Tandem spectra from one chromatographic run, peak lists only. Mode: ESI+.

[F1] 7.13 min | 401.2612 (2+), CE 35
648.3506(0.46), 530.5217(0.44), 427.3594(0.52), 412.7058(0.36), 386.0978(0.37), 349.5749(0.44), 281.9459(0.35), 205.0809(0.33), 199.1246(0.40), 173.4586(1.00), 147.3727(0.52), 147.3632(0.65), 147.3539(0.51), 147.3445(0.56), 147.3352(0.43), 133.0851(0.35), 131.2260(0.34), 89.0591(0.48)

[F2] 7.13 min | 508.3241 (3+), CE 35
627.5883(0.11), 491.4299(0.32), 294.6939(0.10), 251.6492(0.09), 197.8796(0.10), 177.1113(0.20), 173.4618(1.00), 161.7077(0.08), 153.3044(0.11), 153.0989(0.09), 133.0852(0.37)

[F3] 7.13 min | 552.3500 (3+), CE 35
795.5793(0.08), 535.4547(0.22), 435.4976(0.12), 403.9842(0.09), 221.1364(0.12), 220.9169(0.08), 206.1660(0.09), 185.4755(0.07), 177.1112(0.25), 176.1765(0.08), 173.4581(1.00), 173.0121(0.06), 138.0585(0.06)

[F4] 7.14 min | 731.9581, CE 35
567.1367(0.15), 415.3559(0.12), 216.7974(0.13), 177.1124(0.26), 159.8591(0.12), 133.0863(0.52), 102.0675(0.12), 90.0629(0.13), 89.0598(1.00), 87.0441(0.15)

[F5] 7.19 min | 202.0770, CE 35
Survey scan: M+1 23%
202.0769(1.00), 192.9231(0.05), 102.0912(0.03), 93.0570(0.04), 91.0515(0.03)

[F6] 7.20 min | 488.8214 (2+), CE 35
825.8547(0.09), 823.5047(0.09), 512.0909(0.09), 341.2682(0.08), 259.0526(0.08), 256.5145(0.07), 206.2881(0.09), 188.1026(0.08), 179.3621(0.07), 173.4615(1.00), 172.9060(0.08), 133.0857(0.07), 130.5333(0.07), 126.1340(0.06), 124.5253(0.06), 120.7825(0.06), 112.4407(0.06), 107.3689(0.06)

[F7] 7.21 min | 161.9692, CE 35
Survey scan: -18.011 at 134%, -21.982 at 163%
157.4825(0.86), 154.8642(0.93), 80.6008(1.00), 64.7273(0.91), 60.4725(0.95), 59.6314(0.90)

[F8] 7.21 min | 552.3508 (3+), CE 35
1650.9238(0.57), 1080.3779(0.46), 804.9575(0.52), 353.5103(0.43), 243.1509(0.43), 226.7171(0.40), 221.1378(0.39), 213.8811(0.38), 199.1242(0.52), 185.9737(0.37), 177.1116(0.63), 173.4624(0.68), 147.3856(0.50), 147.3779(0.53), 147.3690(0.62), 147.3590(0.70), 147.3504(1.00), 147.3420(0.59)

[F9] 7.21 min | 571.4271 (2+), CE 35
696.4354(0.18), 246.4129(0.18), 238.3863(0.17), 221.1367(0.21), 215.8814(0.17), 196.7905(0.18), 187.7410(0.15), 177.1109(0.19), 173.4641(1.00), 173.4544(0.52), 138.6328(0.13), 133.0852(0.64), 114.4100(0.13)

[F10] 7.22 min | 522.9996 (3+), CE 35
715.0182(0.09), 676.4824(0.08), 543.2622(0.09), 506.3474(0.08), 229.9824(0.08), 221.1372(0.17), 195.1035(0.08), 189.2294(0.06), 177.1114(0.08), 173.4607(1.00), 162.8931(0.06), 139.8269(0.05), 133.0852(0.26)

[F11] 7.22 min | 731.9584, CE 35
267.8021(0.13), 215.1467(0.12), 177.1119(0.22), 159.2037(0.12), 133.0862(0.60), 89.0598(1.00), 87.0441(0.24)

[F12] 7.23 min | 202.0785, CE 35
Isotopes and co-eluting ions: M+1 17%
202.0769(1.00), 112.9385(0.03), 97.9812(0.03), 64.0540(0.03), 62.0597(0.04), 55.9547(0.03), 52.9331(0.02)

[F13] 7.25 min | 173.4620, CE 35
160.8434(0.45), 138.8846(0.43), 114.0911(1.00), 107.0771(0.50), 79.1109(0.45), 73.0123(0.44), 58.0283(0.47)

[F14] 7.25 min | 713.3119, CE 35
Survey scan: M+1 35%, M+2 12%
532.2435(0.22), 489.2009(0.06), 475.2212(0.17), 457.2110(0.12), 447.2263(0.22), 429.2155(0.16), 402.1683(0.07), 312.1565(0.10), 251.1027(0.05), 239.1033(0.07), 225.1242(0.05), 223.1084(0.17), 205.0979(0.08), 197.1290(0.05), 182.0815(0.07), 136.0761(1.00), 89.0599(0.04), 86.0963(0.04)

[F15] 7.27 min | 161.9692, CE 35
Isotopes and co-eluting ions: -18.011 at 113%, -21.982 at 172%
93.0768(1.00), 77.1110(0.66), 66.0986(0.68), 65.0535(0.71), 52.8932(0.75)

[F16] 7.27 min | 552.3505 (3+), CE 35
1654.5172(0.13), 1581.4104(0.14), 932.7288(0.12), 901.2693(0.13), 807.2300(0.11), 678.9603(0.10), 548.5081(0.13), 535.4532(0.24), 508.4637(0.11), 462.7526(0.13), 325.7794(0.12), 265.0337(0.12), 264.7404(0.11), 238.9776(0.11), 211.2910(0.10), 188.4976(0.10), 177.1118(0.23), 173.4582(1.00)

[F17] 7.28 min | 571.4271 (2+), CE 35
1129.5453(0.42), 1055.3116(0.33), 891.2307(0.34), 582.0320(0.31), 372.7093(0.30), 355.5330(0.27), 288.6005(0.27), 261.4497(0.39), 219.9206(0.28), 203.2591(0.24), 185.8149(0.23), 182.1910(0.23), 177.1118(0.41), 173.4651(0.51), 173.4561(1.00), 171.1396(0.23), 155.0983(0.25), 133.0852(0.95)

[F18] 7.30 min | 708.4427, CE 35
663.4600(0.48), 640.4888(0.25), 607.3928(0.29), 495.2671(0.32), 441.3953(0.26), 383.1410(0.39), 190.8279(0.27), 133.0860(0.73), 102.0676(0.30), 89.0599(1.00), 87.0441(0.37), 86.9672(0.22), 84.0258(0.23)

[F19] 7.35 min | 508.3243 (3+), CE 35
491.4281(0.79), 312.1128(0.39), 258.7877(0.41), 242.0073(0.39), 236.2971(0.40), 199.1245(0.40), 197.3045(0.45), 189.6027(0.37), 177.1105(0.47), 173.4614(0.66), 169.8849(0.38), 147.3865(0.51), 147.3687(0.53), 147.3599(0.97), 147.3513(0.50), 147.3424(0.61), 147.2926(0.36), 133.0851(1.00)

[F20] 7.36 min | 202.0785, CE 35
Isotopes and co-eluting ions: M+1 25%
202.0770(1.00), 189.1693(0.04), 173.4621(0.44), 173.4530(0.06), 156.2658(0.04), 111.5058(0.03), 102.0908(0.04), 99.2433(0.03), 96.5313(0.03), 95.8145(0.03), 95.8109(0.03), 87.4577(0.03), 80.7229(0.03), 79.8363(0.03), 72.4589(0.03), 57.1264(0.03)

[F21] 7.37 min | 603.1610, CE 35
573.1518(1.00), 537.6081(0.47), 468.9103(0.54), 297.0533(0.56), 276.2834(0.51), 262.3232(0.43), 165.0833(0.47), 95.9977(0.52), 89.0593(0.80)

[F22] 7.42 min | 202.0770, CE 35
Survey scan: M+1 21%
202.0768(1.00), 185.2250(0.03), 124.1508(0.04), 70.9520(0.03)

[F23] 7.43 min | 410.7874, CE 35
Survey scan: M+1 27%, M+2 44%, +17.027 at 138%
384.0361(0.50), 382.4406(0.54), 338.8021(1.00), 110.8601(0.46)

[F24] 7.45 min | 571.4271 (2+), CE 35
1032.0881(0.43), 931.9767(0.34), 795.4796(0.35), 723.5355(0.34), 411.0453(0.27), 371.6746(0.29), 221.2983(0.28), 177.1117(0.40), 173.4614(0.61), 166.9341(0.28), 147.3844(0.27), 147.3756(0.36), 147.3669(0.35), 147.3579(0.56), 147.3480(0.32), 147.3397(0.27), 135.7691(0.28), 133.0852(1.00)

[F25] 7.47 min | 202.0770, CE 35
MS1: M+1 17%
202.0768(1.00), 185.1220(0.03), 130.0273(0.03), 112.0746(0.03), 74.0180(0.03), 71.0754(0.03)

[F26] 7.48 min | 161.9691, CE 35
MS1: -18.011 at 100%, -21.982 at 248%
141.0241(0.50), 84.0441(1.00), 73.7186(0.51), 70.5884(0.58), 57.0283(0.59), 56.4361(0.60)

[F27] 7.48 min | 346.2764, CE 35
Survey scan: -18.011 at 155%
304.2288(0.86), 242.9579(0.29), 222.1964(0.27), 126.0633(0.27), 117.0723(0.39), 93.0361(1.00), 75.0257(0.55)

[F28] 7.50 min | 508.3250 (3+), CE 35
812.5891(0.19), 793.1139(0.18), 695.7032(0.19), 588.3799(0.18), 491.4297(0.35), 401.5930(0.19), 347.4079(0.19), 255.9138(0.19), 221.1379(0.24), 194.9703(0.16), 184.6075(0.16), 177.1113(0.32), 175.9146(0.17), 173.4664(0.35), 173.4562(1.00), 173.3481(0.17), 156.9892(0.15), 133.0851(0.35)

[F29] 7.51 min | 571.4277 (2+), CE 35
1064.1699(0.43), 630.5667(0.43), 578.3507(0.41), 575.6969(0.46), 497.8725(0.47), 422.5814(0.44), 402.3455(0.45), 246.0194(0.38), 173.5669(0.32), 173.4613(0.86), 147.3903(0.31), 147.3742(0.43), 147.3634(0.57), 147.3535(0.79), 147.3440(0.56), 144.2007(0.34), 133.0852(1.00), 121.5144(0.28)

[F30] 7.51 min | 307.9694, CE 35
207.9903(0.45), 203.8834(0.49), 183.0371(0.43), 118.0496(1.00), 95.9028(0.43)

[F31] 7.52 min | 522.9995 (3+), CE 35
1316.3141(0.15), 1285.4233(0.15), 974.9661(0.13), 806.2733(0.11), 725.6599(0.10), 479.7198(0.13), 428.5645(0.13), 205.2347(0.10), 176.0241(0.09), 173.4602(1.00), 163.1142(0.09), 140.2339(0.11), 133.6407(0.08), 133.0853(0.16)

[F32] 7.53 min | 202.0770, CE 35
202.0768(1.00), 197.0606(0.03), 173.4635(0.04), 173.4561(0.06), 114.7619(0.03), 105.2186(0.03), 81.3936(0.03), 67.2680(0.03), 63.7952(0.03), 63.1901(0.03), 57.6688(0.03), 57.1917(0.03), 52.8898(0.03)

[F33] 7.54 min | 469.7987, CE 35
450.0940(0.54), 412.9843(0.60), 236.1473(0.49), 118.1134(0.48), 117.9428(0.46), 89.0590(0.93), 70.0646(1.00)

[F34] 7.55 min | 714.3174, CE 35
622.9946(0.18), 574.8301(0.17), 533.2419(0.25), 458.2136(0.16), 448.2302(0.19), 391.3518(0.16), 331.6571(0.16), 209.0827(0.15), 206.1492(0.18), 188.8262(0.15), 173.8412(0.19), 142.0668(0.17), 137.0793(0.36), 136.0759(1.00), 127.9294(0.14), 125.0800(0.15), 89.0598(0.49)

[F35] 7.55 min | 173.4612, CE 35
155.1908(0.76), 147.9776(0.83), 122.8533(0.76), 113.0703(1.00), 85.0735(0.71), 69.0329(0.81)

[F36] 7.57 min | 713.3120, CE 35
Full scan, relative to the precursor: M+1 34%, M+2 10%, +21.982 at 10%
532.2427(0.24), 489.2013(0.04), 475.2213(0.11), 457.2106(0.14), 447.2264(0.12), 429.2156(0.12), 402.1684(0.13), 312.1567(0.07), 251.1034(0.05), 239.1034(0.09), 225.1240(0.06), 223.1084(0.19), 205.0977(0.05), 197.1291(0.07), 193.0978(0.05), 182.0818(0.07), 177.1028(0.05), 136.0760(1.00)

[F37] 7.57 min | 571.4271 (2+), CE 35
1122.2208(0.44), 743.5820(0.43), 434.7220(0.49), 404.9668(0.44), 286.6949(0.39), 282.3453(0.45), 244.9130(0.43), 242.8182(0.50), 237.6713(0.46), 177.1106(0.46), 173.4597(1.00), 165.5688(0.41), 159.0933(0.42), 147.3666(0.37), 147.3587(0.77), 147.3475(0.56), 147.3401(0.39), 133.0852(0.96)

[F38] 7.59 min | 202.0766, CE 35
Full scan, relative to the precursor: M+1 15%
202.0768(1.00), 98.0694(0.03), 80.1023(0.03), 57.0053(0.03)

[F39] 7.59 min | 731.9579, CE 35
685.7736(0.22), 630.5185(0.19), 593.0740(0.20), 492.9377(0.19), 354.3040(0.19), 312.1091(0.23), 251.2453(0.23), 203.8873(0.19), 177.1122(0.31), 136.0758(0.25), 133.0860(0.40), 89.0598(1.00)

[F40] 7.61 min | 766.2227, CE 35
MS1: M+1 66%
737.6320(0.30), 512.0976(1.00), 246.0075(0.34), 231.0094(0.25), 224.0840(0.23), 223.9417(0.24), 188.9282(0.27), 178.1434(0.29), 159.9045(0.23), 141.1835(0.21), 106.0323(0.16), 101.0869(0.15), 99.8902(0.14)

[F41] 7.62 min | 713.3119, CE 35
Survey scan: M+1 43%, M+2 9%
533.2453(0.15), 532.2430(0.05), 476.2240(0.09), 458.2139(0.11), 457.2086(0.05), 448.2290(0.10), 447.2252(0.05), 430.2177(0.09), 429.2156(0.05), 403.1715(0.07), 402.1678(0.05), 225.1240(0.09), 224.1117(0.08), 223.1082(0.19), 197.1290(0.06), 182.0819(0.06), 137.0794(0.29), 136.0760(1.00)

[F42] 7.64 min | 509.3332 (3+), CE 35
1085.0189(0.05), 1017.8759(0.06), 864.0044(0.05), 715.9968(0.04), 557.7511(0.04), 515.4407(0.04), 509.3326(0.11), 492.4293(0.05), 385.2846(0.04), 352.7319(0.04), 236.1900(0.04), 221.7939(0.04), 221.4461(0.04), 205.3818(0.04), 184.0723(1.00), 173.4622(0.35), 173.4529(0.07), 153.3885(0.04)

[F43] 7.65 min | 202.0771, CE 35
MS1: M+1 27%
202.0768(1.00), 173.4638(0.21), 173.4543(0.11), 153.9109(0.03), 119.6681(0.03), 118.6216(0.03), 99.1574(0.03), 83.1692(0.03), 76.1252(0.04), 69.9153(0.03), 65.3826(0.03), 60.3472(0.03), 59.5732(0.03)

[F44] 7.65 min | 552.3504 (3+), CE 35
854.9149(0.65), 626.8285(0.52), 583.6529(0.62), 560.3701(0.48), 535.4567(1.00), 512.9186(0.50), 394.9616(0.54), 328.9095(0.61), 280.3955(0.49), 260.3153(0.61), 221.1375(0.73), 219.8051(0.50), 173.4573(0.88), 166.1156(0.49), 147.3715(0.80), 147.3625(0.77), 147.3531(0.88), 147.3452(0.75)

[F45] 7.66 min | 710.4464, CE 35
683.7031(0.31), 565.8069(0.29), 459.7909(0.29), 338.9359(0.30), 270.8574(0.31), 240.1362(0.32), 177.1122(0.34), 159.0044(0.25), 133.0859(0.59), 99.8832(0.26), 89.0598(1.00), 87.0440(0.43)

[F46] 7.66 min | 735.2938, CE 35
735.2942(1.00), 604.6295(0.12), 572.2296(0.37), 500.1896(0.10), 483.8131(0.10), 251.9130(0.11), 173.8431(0.09), 109.9321(0.07), 107.0616(0.08), 105.1044(0.06), 94.9576(0.06), 89.0594(0.08)

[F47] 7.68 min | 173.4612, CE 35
173.4605(1.00), 163.5795(0.39), 157.4848(0.41), 147.3752(0.65), 147.3664(0.60), 147.3570(0.74), 147.3467(0.63), 147.3390(0.37), 110.6322(0.38), 93.2190(0.39), 92.3754(0.36), 83.8322(0.38), 77.3410(0.37), 75.4633(0.37), 58.2771(0.42), 50.3751(0.42)

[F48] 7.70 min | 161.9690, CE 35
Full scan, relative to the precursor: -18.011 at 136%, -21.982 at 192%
155.1151(0.92), 144.1700(0.88), 140.0499(0.98), 138.9924(1.00), 88.8744(0.88), 76.0676(0.92), 74.9663(0.85), 55.9750(0.90), 53.9602(0.80)

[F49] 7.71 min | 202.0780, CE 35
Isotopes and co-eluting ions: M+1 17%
202.0769(1.00), 189.9469(0.03), 186.8181(0.03), 156.1373(0.06), 135.1770(0.04), 58.9407(0.03)

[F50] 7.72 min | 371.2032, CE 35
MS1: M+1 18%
368.1097(0.79), 269.3355(0.61), 235.2246(0.58), 109.9167(0.61), 89.0591(1.00), 70.0648(0.69)

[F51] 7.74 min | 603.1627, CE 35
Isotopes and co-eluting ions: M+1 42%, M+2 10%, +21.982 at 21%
573.1490(1.00), 514.8307(0.08), 438.7523(0.08), 383.2906(0.08), 377.0693(0.09), 349.0338(0.18), 297.0525(0.15), 246.0075(0.57), 241.9849(0.14), 186.8322(0.08), 182.0537(0.08)

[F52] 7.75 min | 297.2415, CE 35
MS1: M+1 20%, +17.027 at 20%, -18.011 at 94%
241.8818(0.40), 212.0984(0.41), 200.1376(0.40), 129.1015(1.00), 100.9752(0.37), 95.0851(0.43), 93.0696(0.41), 81.0694(0.60), 70.0647(0.59)

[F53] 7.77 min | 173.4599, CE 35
165.0755(0.81), 142.8437(0.94), 129.8615(1.00), 113.0137(0.83), 86.0597(0.89), 59.0811(0.79)

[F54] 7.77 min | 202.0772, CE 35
202.0768(1.00), 176.8623(0.03), 173.4631(0.07), 173.4559(0.04), 147.3822(0.03), 147.3738(0.05), 147.3639(0.06), 147.3549(0.06), 147.3443(0.04), 118.7547(0.04), 113.6252(0.03), 107.5098(0.03), 106.3805(0.03), 65.7535(0.03), 64.5580(0.03), 64.5382(0.03), 59.1679(0.03), 58.4497(0.03)

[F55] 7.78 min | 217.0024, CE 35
170.9970(0.31), 160.1891(0.36), 155.0696(0.37), 143.0022(1.00), 109.0755(0.45), 95.9368(0.33), 90.9474(0.35), 89.9640(0.34)

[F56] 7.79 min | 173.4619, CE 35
114.0542(1.00), 89.0352(0.62), 86.0596(0.85), 59.8937(0.56)

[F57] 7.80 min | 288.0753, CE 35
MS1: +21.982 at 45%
213.0079(0.89), 206.0365(0.98), 189.0064(1.00), 158.0606(0.92), 93.9885(0.87), 72.8852(0.77), 66.0070(0.85), 59.9885(0.83)

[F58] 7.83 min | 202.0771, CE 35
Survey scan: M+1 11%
202.0769(1.00), 155.0148(0.03), 102.0909(0.03), 83.0725(0.04), 56.9259(0.03)

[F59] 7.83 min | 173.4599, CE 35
171.1453(0.95), 125.0557(0.94), 116.9955(0.96), 105.9589(0.82), 92.0154(1.00), 86.0597(0.96), 60.9240(0.88)

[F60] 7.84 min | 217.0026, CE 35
210.0716(0.76), 173.0802(0.81), 126.9949(0.89), 111.0440(0.70), 92.8720(1.00), 80.9473(0.98), 61.0066(0.83)

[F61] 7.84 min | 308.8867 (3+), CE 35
905.0031(0.28), 894.6972(0.29), 817.3849(0.27), 380.3062(0.25), 354.3513(0.24), 313.0302(0.24), 285.8699(0.28), 257.8756(1.00), 249.5351(0.26), 173.4604(0.62), 167.8806(0.33), 147.3866(0.28), 147.3790(0.33), 147.3685(0.36), 147.3588(0.46), 147.3485(0.32), 147.3408(0.24), 147.3296(0.21)

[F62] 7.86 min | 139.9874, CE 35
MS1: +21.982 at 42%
139.9875(0.18), 116.9713(1.00), 100.9337(0.11), 65.9813(0.11), 63.8948(0.10), 58.0648(0.17), 57.9345(0.96)

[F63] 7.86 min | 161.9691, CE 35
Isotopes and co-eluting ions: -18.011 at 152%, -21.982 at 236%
154.1872(0.33), 126.4786(0.31), 108.2889(0.33), 101.0705(1.00), 91.8311(0.33), 77.1844(0.39), 64.5305(0.31), 63.8007(0.31), 50.2057(0.34), 50.1820(0.37)

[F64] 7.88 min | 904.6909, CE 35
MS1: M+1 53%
566.6880(0.93), 410.4597(0.79), 361.3762(0.90), 336.9764(0.84), 311.7204(1.00), 272.8095(0.86), 241.7370(0.93), 178.9348(0.78), 162.1788(0.68), 121.9506(0.65), 107.9347(0.61)

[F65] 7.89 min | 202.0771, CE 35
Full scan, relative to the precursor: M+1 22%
202.0768(1.00), 173.8075(0.03), 129.9592(0.03), 118.1221(0.03), 102.0909(0.04), 73.0924(0.03), 72.9741(0.03)

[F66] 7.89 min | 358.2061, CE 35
290.8173(0.27), 214.7997(0.28), 146.0565(0.26), 107.0313(0.25), 87.0086(0.24), 81.8920(0.26), 70.0648(1.00)

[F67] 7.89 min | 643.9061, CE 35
288.0260(0.27), 193.7667(0.31), 170.8675(0.26), 133.0854(0.47), 99.8821(0.30), 89.0592(1.00)

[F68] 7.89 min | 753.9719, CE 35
636.8365(0.67), 405.6715(0.67), 322.1930(0.65), 303.2540(0.62), 303.0425(0.65), 236.9795(0.80), 225.8993(0.60), 222.1785(0.61), 193.9438(0.57), 172.9625(0.59), 145.1594(0.47), 133.0850(0.97), 114.0779(0.37), 105.8933(0.38), 91.0486(0.36), 89.0591(1.00)

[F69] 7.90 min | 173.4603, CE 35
156.0579(0.42), 133.9330(0.40), 97.0333(0.40), 90.9026(1.00), 80.8792(0.48), 79.0067(0.45), 52.9081(0.51)

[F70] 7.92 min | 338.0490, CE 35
296.5550(0.20), 277.3498(0.26), 274.6350(0.21), 261.1751(0.22), 173.4651(0.31), 173.4571(1.00), 169.2734(0.19), 155.1203(0.24), 152.9935(0.21), 132.6330(0.24), 108.8043(0.21), 97.7680(0.21), 87.1490(0.21), 63.6835(0.18)

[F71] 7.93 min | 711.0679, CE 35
458.2972(0.07), 436.2680(0.07), 353.7888(0.06), 341.8079(0.07), 340.0486(0.14), 338.0518(0.42), 336.0541(0.18), 287.0452(0.35), 285.0479(1.00), 283.0510(0.72), 230.0471(0.08), 191.9228(0.07), 179.0411(0.36), 177.0440(0.62), 133.0860(0.10), 122.0731(0.06), 95.0096(0.07), 89.0598(0.18)

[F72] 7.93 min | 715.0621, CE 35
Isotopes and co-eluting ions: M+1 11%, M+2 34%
404.7340(0.05), 342.0464(0.15), 340.0492(0.31), 338.0514(0.17), 336.0533(0.07), 300.2369(0.06), 289.0419(0.24), 287.0450(1.00), 285.0480(0.81), 283.0511(0.26), 232.0447(0.08), 230.1021(0.06), 181.0381(0.22), 179.0412(0.39), 177.0441(0.33), 151.1373(0.06), 88.0639(0.06)

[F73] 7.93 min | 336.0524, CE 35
264.9477(0.20), 176.6265(0.18), 173.4631(1.00), 173.4539(0.29), 150.4266(0.18), 89.0595(0.18), 87.2729(0.21), 76.8674(0.16), 59.9468(0.18)

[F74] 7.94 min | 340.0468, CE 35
165.8076(1.00), 85.0491(0.89), 77.0746(1.00), 62.0311(0.88)

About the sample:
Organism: Homo sapiens
Acquired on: Obitrap ID-X Tribrid
This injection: clinical group: deceased body donor; time: 872 days post-mortem; material: tibial bone; method: HILIC, positive ESI, metabolomics; decomposition stage: Skeletonised
Study: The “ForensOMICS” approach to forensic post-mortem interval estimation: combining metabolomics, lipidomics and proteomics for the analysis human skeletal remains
